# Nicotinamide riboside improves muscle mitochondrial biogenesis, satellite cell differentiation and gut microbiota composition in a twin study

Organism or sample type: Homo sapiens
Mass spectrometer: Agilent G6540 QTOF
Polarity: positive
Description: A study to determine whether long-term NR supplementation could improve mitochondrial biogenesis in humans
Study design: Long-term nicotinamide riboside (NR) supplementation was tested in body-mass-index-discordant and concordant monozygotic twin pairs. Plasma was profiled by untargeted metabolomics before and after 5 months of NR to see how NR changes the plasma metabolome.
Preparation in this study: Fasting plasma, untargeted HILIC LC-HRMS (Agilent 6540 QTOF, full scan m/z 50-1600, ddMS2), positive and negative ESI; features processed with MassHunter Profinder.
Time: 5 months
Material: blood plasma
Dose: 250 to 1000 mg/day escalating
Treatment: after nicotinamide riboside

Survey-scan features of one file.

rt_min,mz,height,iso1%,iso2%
9.99,123.055,5.8e2,-,-
9.99,162.126,5.6e2,-,-
10.00,199.139,5.1e2,-,-
10.00,496.420,4.0e2,-,-
10.01,295.213,8.7e2,-,-
10.01,369.384,5.2e2,-,-
10.01,281.196,4.6e2,-,-
10.02,222.113,9.8e2,-,-
10.02,212.145,5.9e2,-,-
10.02,110.060,3.9e2,-,-
10.03,316.322,4.6e2,-,-
10.03,226.161,4.4e2,-,-
10.04,165.111,7.9e2,-,-
10.04,103.050,5.2e2,-,-
10.07,276.197,9.1e2,-,-
10.07,408.367,4.5e2,-,-
10.07,114.091,4.1e2,-,-
10.08,385.349,4.1e2,-,-
10.08,166.123,4.0e2,-,-
10.09,208.133,7.2e2,-,-
10.09,239.150,6.8e2,-,-
10.09,428.337,6.6e2,-,-
10.10,384.345,8.8e2,-,-
10.10,384.404,7.8e2,-,-
10.10,340.350,4.8e2,-,-
10.12,614.488,4.6e2,-,-
10.12,177.957,3.9e2,-,-
10.13,226.180,6.4e2,-,-
10.13,600.464,4.4e2,-,-
10.13,155.081,4.4e2,-,-
10.13,271.915,3.9e2,-,-
10.14,273.252,5.2e2,-,-
10.14,239.082,4.7e2,-,-
10.14,193.930,4.1e2,-,-
10.15,239.147,7.3e2,-,-
10.15,350.327,6.3e2,-,-
10.16,136.112,7.9e2,-,-
10.16,165.113,6.8e2,-,-
10.16,90.935,3.8e2,-,-
10.18,225.131,9.2e2,-,-
10.18,145.075,5.7e2,-,-
10.18,195.185,4.9e2,-,-
10.20,199.132,6.9e2,-,-
10.21,146.080,4.8e2,-,-
10.21,124.039,4.5e2,-,-
10.21,614.483,4.4e2,-,-
10.21,364.337,4.2e2,-,-
10.22,281.197,4.9e2,-,-
10.22,143.117,4.1e2,-,-
10.24,182.985,1.3e3,-,-
10.24,155.080,4.3e2,-,-
10.26,383.399,1.9e3,-,-
10.26,123.055,5.3e2,-,-
10.27,212.148,9.3e2,-,-
10.27,209.138,6.3e2,-,-
10.27,393.291,4.2e2,-,-
10.28,114.065,4.3e2,-,-
10.30,350.324,4.8e2,-,-
10.31,675.677,4.0e2,-,-
10.32,358.366,5.3e2,-,-
10.32,196.153,4.9e2,-,-
10.34,239.083,5.3e2,-,-
10.34,496.421,4.5e2,-,-
10.35,149.023,1.3e3,-,-
10.35,117.091,6.3e2,-,-
10.35,537.534,5.6e2,-,-
10.35,150.124,3.9e2,-,-
10.36,452.393,4.6e2,-,-
10.37,312.363,8.9e2,-,-
10.38,298.222,4.3e2,-,-
10.39,196.125,5.9e2,-,-
10.39,340.349,5.6e2,-,-
10.39,112.039,5.4e2,-,-
10.39,325.202,4.5e2,-,-
10.40,413.265,4.6e2,-,-
10.40,422.328,4.1e2,-,-
10.40,181.171,4.1e2,-,-
10.41,177.957,4.4e2,-,-
10.43,132.102,9.7e2,-,-
10.43,124.039,5.1e2,-,-
10.44,142.097,7.1e2,-,-
10.44,395.170,4.1e2,-,-
10.45,298.225,4.6e2,-,-
10.45,424.360,4.0e2,-,-
10.47,185.127,5.2e2,-,-
10.48,295.212,1.3e3,-,-
10.48,251.185,1.0e3,-,-
10.48,256.175,6.1e2,-,-
10.48,369.385,4.4e2,-,-
10.49,203.064,5.8e2,-,-
10.49,169.096,4.9e2,-,-
10.50,150.112,7.9e2,-,-
10.50,350.329,4.4e2,-,-
10.51,193.143,1.3e3,-,-
10.51,199.132,6.1e2,-,-
10.51,182.137,5.3e2,-,-
10.51,89.059,4.5e2,-,-
10.51,139.051,4.4e2,-,-
10.52,114.091,6.5e2,-,-
10.52,229.199,4.9e2,-,-
10.52,112.040,3.8e2,-,-
10.53,336.321,6.0e2,-,-
10.53,196.155,4.2e2,-,-
10.53,419.313,3.9e2,-,-
10.54,119.089,1.1e3,-,-
10.54,145.985,5.6e2,-,-
10.54,199.143,4.9e2,-,-
10.56,281.196,9.2e2,-,-
10.56,146.078,5.3e2,-,-
10.56,512.415,4.0e2,-,-
10.57,129.103,6.5e2,-,-
10.57,166.122,4.5e2,-,-
10.58,109.076,1.5e3,-,-
10.58,537.538,4.9e2,-,-
10.58,161.071,4.0e2,-,-
10.59,309.228,1.3e3,-,-
10.59,145.076,7.2e2,-,-
10.60,168.123,1.3e3,-,-
10.60,394.165,9.4e2,-,-
10.60,312.238,5.2e2,-,-
10.60,300.210,4.1e2,-,-
10.61,210.170,6.0e2,-,-
10.62,223.154,1.1e3,-,-
10.62,435.322,1.1e3,-,-
10.62,132.102,8.8e2,-,-
10.62,272.233,7.4e2,-,-
10.62,117.091,5.4e2,-,-
10.63,237.232,7.5e2,-,-
10.63,143.118,4.6e2,-,-
10.64,237.170,1.4e3,-,-
10.65,199.132,8.3e2,-,-
10.65,340.354,6.6e2,-,-
10.65,322.285,4.0e2,-,-
10.66,179.128,6.1e2,-,-
10.66,195.185,5.6e2,-,-
10.66,123.083,4.9e2,-,-
10.66,218.984,4.6e2,-,-
10.67,152.118,1.2e3,-,-
10.67,196.152,4.7e2,-,-
10.68,209.138,8.1e2,-,-
10.68,103.050,5.2e2,-,-
10.69,708.510,2.4e3,43,15
10.69,563.465,6.8e2,-,-
10.69,754.619,6.3e2,-,-
10.69,123.055,5.0e2,-,-
10.69,203.062,3.8e2,-,-
10.70,537.535,2.2e3,46,15
10.70,155.081,6.4e2,-,-
10.71,565.566,2.3e3,52,-
10.71,165.111,1.1e3,-,-
10.71,780.634,8.0e2,71,-
10.71,336.325,6.8e2,-,-
10.71,145.986,5.1e2,-,-
10.71,694.493,4.4e2,-,-
10.72,794.649,7.2e2,65,-
10.72,522.597,6.4e2,-,-
10.72,234.998,5.4e2,-,-
10.73,593.597,6.7e2,-,-
10.73,782.649,5.9e2,-,-
10.73,363.309,4.6e2,-,-
10.74,333.302,4.5e2,-,-
10.74,742.619,4.3e2,-,-
10.74,550.628,3.9e2,-,-
10.74,784.669,3.9e2,-,-
10.75,234.098,6.2e2,-,-
10.75,199.143,4.7e2,-,-
10.75,369.381,3.9e2,-,-
10.76,235.001,7.6e2,-,-
10.76,756.633,5.6e2,-,-
10.77,136.112,8.1e2,-,-
10.77,172.956,7.2e2,-,-
10.77,658.506,4.7e2,-,-
10.78,111.055,5.6e2,-,-
10.78,112.039,4.7e2,-,-
10.79,766.683,4.9e2,-,-
10.81,700.620,1.1e3,-,-
10.82,683.599,6.0e2,-,-
10.82,89.060,4.0e2,-,-
10.83,863.693,6.5e2,-,-
10.83,325.202,5.5e2,-,-
10.85,700.625,8.5e2,-,-
10.85,227.176,5.3e2,-,-
10.86,820.739,7.0e2,66,-
10.86,136.050,5.0e2,-,-
10.87,848.770,5.8e2,-,-
10.87,768.701,4.9e2,-,-
10.87,702.536,4.8e2,-,-
10.88,794.720,7.6e2,-,-
10.88,834.755,4.9e2,-,-
10.88,810.743,4.8e2,-,-
10.88,846.750,4.7e2,-,-
10.88,124.039,4.6e2,-,-
10.88,874.782,4.3e2,-,-
10.88,701.629,4.0e2,-,-
10.88,410.346,4.0e2,-,-
10.89,850.780,4.5e2,-,-
10.90,226.158,6.9e2,-,-
10.90,796.731,6.4e2,-,-
10.90,822.753,5.5e2,-,-
10.90,876.800,4.4e2,-,-
